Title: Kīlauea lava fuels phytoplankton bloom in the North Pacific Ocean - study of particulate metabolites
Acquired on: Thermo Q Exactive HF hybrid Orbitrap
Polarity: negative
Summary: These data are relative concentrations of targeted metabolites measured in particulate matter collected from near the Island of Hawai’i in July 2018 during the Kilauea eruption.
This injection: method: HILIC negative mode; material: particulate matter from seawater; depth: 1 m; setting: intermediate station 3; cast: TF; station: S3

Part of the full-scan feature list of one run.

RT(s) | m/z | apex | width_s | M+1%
4 | 60.9875 | 1.5e6 | 5 | -
6 | 116.9275 | 1.7e8 | 4 | -
6 | 61.9871 | 5.8e7 | 3 | -
6 | 80.9640 | 1.0e7 | 4 | -
6 | 87.0076 | 1.6e6 | 3 | -
6 | 73.0283 | 1.1e6 | 5 | -
6 | 124.0143 | 1.1e6 | 4 | -
6 | 141.0199 | 9.5e5 | 4 | -
6 | 101.0233 | 5.6e5 | 4 | -
6 | 85.0283 | 5.5e5 | 7 | -
6 | 115.0027 | 4.0e5 | 5 | -
7 | 83.0239 | 3.2e7 | 3 | -
7 | 107.0352 | 2.5e7 | 4 | -
7 | 68.0130 | 2.0e7 | 4 | -
7 | 122.0350 | 1.4e7 | 3 | -
7 | 145.0511 | 1.0e7 | 3 | -
7 | 136.0507 | 9.0e6 | 4 | -
7 | 82.0287 | 8.4e6 | 3 | -
7 | 98.0237 | 6.9e6 | 3 | -
7 | 108.0194 | 6.0e6 | 3 | -
7 | 133.0511 | 5.7e6 | 4 | -
7 | 111.0189 | 4.6e6 | 6 | -
7 | 96.9590 | 4.3e6 | 7 | -
7 | 86.0236 | 4.2e6 | 3 | -
7 | 96.0080 | 4.2e6 | 3 | -
7 | 85.9985 | 3.2e6 | 4 | -
7 | 94.0287 | 3.1e6 | 3 | -
7 | 138.0300 | 2.4e6 | 4 | -
7 | 140.0457 | 2.1e6 | 3 | -
7 | 72.9919 | 2.1e6 | 3 | -
7 | 75.0076 | 1.9e6 | 5 | -
7 | 114.0186 | 1.6e6 | 4 | -
7 | 154.0615 | 1.4e6 | 3 | -
7 | 164.0823 | 1.3e6 | 3 | -
7 | 162.8928 | 1.2e6 | 3 | -
7 | 72.0079 | 1.2e6 | 4 | -
7 | 143.0354 | 1.1e6 | 4 | -
7 | 185.0828 | 1.1e6 | 3 | -
7 | 100.0393 | 1.0e6 | 3 | -
7 | 165.0412 | 1.0e6 | 3 | -
7 | 159.8931 | 9.9e5 | 3 | -
7 | 183.0672 | 9.0e5 | 6 | -
7 | 156.8942 | 8.6e5 | 3 | -
7 | 121.0276 | 8.1e5 | 6 | -
7 | 160.8920 | 7.8e5 | 3 | -
7 | 71.0126 | 7.2e5 | 5 | -
7 | 112.0030 | 7.2e5 | 7 | -
7 | 229.0733 | 6.5e5 | 3 | -
7 | 161.8934 | 5.5e5 | 3 | -
7 | 138.0188 | 5.3e5 | 5 | -
7 | 112.9982 | 5.1e5 | 7 | -
7 | 187.0985 | 5.0e5 | 3 | -
11 | 226.0543 | 7.5e5 | 15 | 13
11 | 184.0069 | 6.5e5 | 14 | -
11 | 60.9830 | 5.1e5 | 5 | -
12 | 61.9871 | 3.7e6 | 11 | -
14 | 194.9055 | 2.5e6 | 104 | -
14 | 117.9277 | 1.0e6 | 30 | -
14 | 272.8837 | 4.2e5 | 37 | -
15 | 60.0080 | 1.9e6 | 58 | 7
15 | 60.9829 | 6.3e5 | 14 | -
20 | 195.9055 | 4.0e5 | 93 | 15
22 | 106.0400 | 1.2e6 | 4 | -
27 | 61.9871 | 3.5e6 | 27 | -
29 | 60.9830 | 5.6e5 | 10 | -
30 | 240.8709 | 4.0e5 | 42 | -
35 | 106.0400 | 9.6e5 | 4 | -
41 | 61.0012 | 4.7e5 | 7 | -
43 | 60.9831 | 6.7e5 | 32 | -
44 | 61.0169 | 5.2e5 | 7 | -
44 | 61.1146 | 4.3e5 | 15 | -
44 | 60.8702 | 4.1e5 | 6 | -
47 | 212.0748 | 1.5e8 | 24 | 11
47 | 156.0117 | 6.2e6 | 37 | 7
47 | 255.2333 | 1.4e6 | 440 | -
47 | 210.0594 | 8.6e5 | 15 | -
47 | 141.0005 | 4.2e5 | 15 | -
48 | 106.0400 | 8.0e5 | 5 | -
50 | 205.1594 | 4.4e5 | 113 | 18
52 | 60.9830 | 6.1e5 | 9 | -
53 | 61.0169 | 4.2e5 | 9 | -
55 | 106.0400 | 4.1e5 | 7 | -
59 | 214.0803 | 4.6e5 | 23 | -
63 | 61.9871 | 3.2e6 | 26 | -
63 | 60.9830 | 5.5e5 | 14 | -
65 | 106.0400 | 1.5e6 | 4 | -
65 | 83.0239 | 6.0e5 | 4 | -
65 | 61.0012 | 5.3e5 | 5 | -
65 | 107.0352 | 4.0e5 | 7 | -
67 | 61.0170 | 4.4e5 | 6 | -
71 | 76.9689 | 1.3e6 | 251 | -
72 | 60.8696 | 4.1e5 | 9 | -
75 | 60.9831 | 6.6e5 | 11 | -
79 | 60.8695 | 4.1e5 | 20 | -
82 | 106.0400 | 6.0e5 | 5 | -
87 | 61.9871 | 3.2e6 | 8 | -
88 | 61.0006 | 6.7e5 | 106 | -
91 | 245.0855 | 2.0e6 | 4 | 11
91 | 61.1145 | 4.1e5 | 7 | -
91 | 249.1167 | 4.0e5 | 5 | -
